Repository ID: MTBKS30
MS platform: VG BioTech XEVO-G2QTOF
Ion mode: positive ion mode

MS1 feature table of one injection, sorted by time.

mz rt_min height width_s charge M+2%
102.033 8.39 1.3e2 4 - -
149.930 8.39 2.6e2 1 - -
128.109 8.39 1.4e2 1 - -
141.980 8.40 1.5e2 2 - -
251.196 8.40 1.3e2 2 - -
109.520 8.40 1.2e2 8 - -
281.253 8.40 1.8e2 2 - -
160.091 8.40 1.3e2 2 - -
91.503 8.40 1.9e2 2 - -
335.194 8.40 1.5e2 2 - -
147.928 8.40 1.4e2 1 - -
158.959 8.41 2.9e2 3 - -
111.119 8.41 1.9e2 2 - -
367.149 8.41 1.5e2 2 - -
353.268 8.41 1.9e2 5 - -
353.208 8.41 1.3e2 6 - -
101.070 8.42 1.8e2 1 - -
165.981 8.42 1.5e2 3 - -
89.506 8.42 1.3e2 1 - -
281.242 8.42 2.4e2 2 - -
279.236 8.42 2.2e2 2 - -
297.239 8.43 2.9e2 2 - -
91.502 8.43 2.2e2 1 - -
130.009 8.43 1.8e2 1 - -
112.519 8.44 2.8e2 6 - -
113.016 8.44 2.7e2 5 - -
142.123 8.44 2.3e2 2 - -
101.069 8.44 1.7e2 1 - -
153.126 8.44 2.6e2 2 - -
169.976 8.44 2.3e2 2 - -
90.508 8.45 4.2e2 1 - -
188.959 8.45 2.3e2 2 - -
186.954 8.45 1.5e2 2 - -
94.044 8.46 1.6e2 4 - -
190.961 8.46 1.4e2 3 - -
199.170 8.46 1.4e2 2 - -
171.152 8.46 2.0e2 1 - -
213.183 8.46 1.5e2 8 - -
195.992 8.46 1.3e2 2 - -
142.990 8.47 1.4e2 3 - -
190.956 8.47 1.5e2 4 - -
85.076 8.47 1.4e2 2 - -
158.003 8.48 3.2e2 5 - -
337.274 8.48 1.4e2 1 - -
147.928 8.48 1.7e2 5 - -
91.505 8.49 2.8e2 2 - -
156.990 8.49 2.0e2 2 - -
355.105 8.49 1.8e2 4 - -
177.164 8.49 1.7e2 2 - -
140.996 8.49 1.7e2 5 - -
476.269 8.50 1.5e2 4 - -
297.247 8.50 1.5e2 1 - -
130.006 8.50 1.6e2 5 - -
132.531 8.50 1.4e2 3 - -
211.172 8.51 1.8e2 3 - -
141.954 8.51 1.4e2 4 - -
353.210 8.51 1.4e2 4 - -
163.038 8.51 2.9e2 4 - -
110.020 8.51 2.7e2 5 - -
181.123 8.51 2.0e2 5 - -
141.984 8.51 1.7e2 5 - -
149.930 8.51 1.5e2 4 - -
142.125 8.51 1.5e2 4 - -
94.044 8.54 2.3e2 2 - -
113.021 8.54 2.1e2 3 - -
188.953 8.54 1.7e2 3 - -
102.034 8.54 1.6e2 3 - -
518.326 8.54 3.8e2 3 - -
156.990 8.54 1.6e2 3 - -
227.204 8.54 1.3e2 5 - -
186.973 8.54 1.2e2 3 - -
518.336 8.54 1.6e2 5 1 -
186.982 8.55 3.2e2 4 - -
131.533 8.55 1.8e2 6 - -
195.992 8.55 1.7e2 5 - -
153.126 8.55 1.3e2 2 - -
284.913 8.55 1.3e2 4 - -
99.512 8.55 1.2e2 2 - -
279.234 8.56 2.7e2 4 - -
281.245 8.56 2.7e2 8 - -
199.167 8.56 1.5e2 2 - -
518.317 8.56 2.1e2 1 - -
281.252 8.57 2.4e2 2 - -
163.042 8.57 3.4e2 2 - -
141.981 8.57 1.4e2 3 - -
342.292 8.58 1.4e2 1 - -
335.202 8.58 2.1e2 3 - -
156.986 8.58 1.6e2 2 - -
518.327 8.58 1.6e2 3 - -
139.987 8.59 4.0e2 3 - -
158.000 8.59 2.5e2 3 - -
223.984 8.59 2.3e2 4 - -
163.037 8.60 4.0e2 5 - -
91.503 8.60 2.3e2 4 - -
85.078 8.60 1.3e2 2 - -
141.984 8.60 2.3e2 3 - -
111.518 8.61 2.6e2 1 - -
213.188 8.61 1.5e2 5 - -
353.271 8.61 2.7e2 2 - -
297.243 8.61 2.5e2 4 - -
143.960 8.61 1.4e2 2 - -
110.021 8.62 2.1e2 3 - -
142.121 8.62 2.2e2 5 - -
190.957 8.62 2.1e2 1 - -
91.504 8.63 2.9e2 1 - -
279.230 8.63 2.6e2 1 - -
131.533 8.63 1.7e2 3 - -
110.016 8.63 1.2e2 2 - -
130.966 8.63 1.2e2 2 - -
223.990 8.64 2.4e2 2 - -
130.010 8.64 1.9e2 1 - -
156.988 8.64 1.9e2 3 - -
251.207 8.64 1.4e2 2 - -
102.035 8.64 1.3e2 2 - -
156.993 8.66 2.2e2 5 - -
147.930 8.66 1.8e2 2 - -
199.172 8.66 1.4e2 2 - -
449.105 8.66 1.3e2 1 - -
281.250 8.66 3.2e2 6 - -
130.046 8.66 1.7e2 6 - -
467.246 8.66 1.6e2 2 - -
213.184 8.66 1.6e2 8 - -
223.987 8.67 2.0e2 1 - -
111.521 8.67 4.6e2 5 - -
90.509 8.67 3.8e2 1 - -
195.996 8.67 1.5e2 3 - -
91.503 8.68 2.6e2 3 - -
186.981 8.68 4.0e2 5 - -
158.006 8.68 2.6e2 3 - -
149.931 8.68 2.3e2 3 - -
148.062 8.68 1.8e2 6 - -
284.912 8.68 1.5e2 5 - -
110.020 8.69 2.4e2 3 - -
160.096 8.69 1.3e2 5 - -
188.961 8.71 2.3e2 3 - -
140.996 8.71 1.7e2 4 - -
335.197 8.71 1.7e2 5 - -
113.016 8.72 3.9e2 8 - -
99.080 8.72 1.4e2 3 - -
85.075 8.72 1.2e2 3 - -
158.000 8.72 1.6e2 1 - -
213.178 8.72 1.5e2 4 - -
518.324 8.72 2.4e2 5 - -
90.508 8.73 4.4e2 2 - -
140.993 8.74 2.0e2 2 - -
153.127 8.74 1.5e2 4 - -
437.268 8.74 1.5e2 2 - -
158.003 8.74 2.1e2 1 - -
182.961 8.74 1.4e2 6 - -
169.976 8.74 1.2e2 5 - -
141.983 8.75 2.0e2 2 - -
188.957 8.75 2.9e2 1 - -
227.199 8.76 1.2e2 4 - -
110.019 8.76 2.3e2 2 - -
176.091 8.76 1.4e2 4 - -
186.985 8.76 2.5e2 2 - -
142.126 8.76 1.5e2 2 - -
190.959 8.77 2.0e2 3 - -
293.213 8.77 1.3e2 3 - -
281.247 8.78 2.2e2 2 - -
195.993 8.78 1.8e2 3 - -
163.038 8.78 3.7e2 4 - -
141.981 8.78 2.1e2 1 - -
147.936 8.78 1.3e2 2 - -
147.932 8.78 1.9e2 5 - -
523.277 8.79 2.3e2 2 - -
355.106 8.79 1.7e2 2 - -
449.109 8.79 2.0e2 3 - -
160.100 8.79 1.6e2 1 - -
251.139 8.80 1.6e2 3 - -
158.002 8.80 1.9e2 2 - -
169.977 8.80 1.8e2 1 - -
94.046 8.80 1.2e2 2 - -
112.519 8.81 3.6e2 4 - -
140.995 8.81 1.8e2 1 - -
151.036 8.81 1.3e2 2 - -
188.954 8.82 2.0e2 1 - -
101.069 8.82 1.2e2 2 - -
142.124 8.82 2.7e2 3 - -
156.990 8.82 2.1e2 2 - -
295.224 8.82 1.9e2 1 - -
227.200 8.83 1.6e2 2 - -
140.993 8.83 2.4e2 1 - -
449.100 8.83 1.8e2 5 - -
130.050 8.84 2.9e2 6 - -
190.957 8.84 2.4e2 3 - -
353.213 8.84 1.4e2 5 - -
148.059 8.84 1.2e2 4 - -
113.015 8.85 3.4e2 3 - -
158.005 8.85 1.5e2 2 - -
186.982 8.85 2.8e2 4 - -
279.229 8.85 2.8e2 6 - -
186.978 8.86 2.9e2 6 - -
140.995 8.88 2.6e2 2 - -
281.247 8.88 2.5e2 4 - -
130.009 8.88 1.6e2 4 - -
163.040 8.89 4.2e2 3 - -
188.980 8.90 1.5e2 2 - -
149.932 8.90 1.5e2 7 - -
451.157 8.90 1.4e2 3 - -
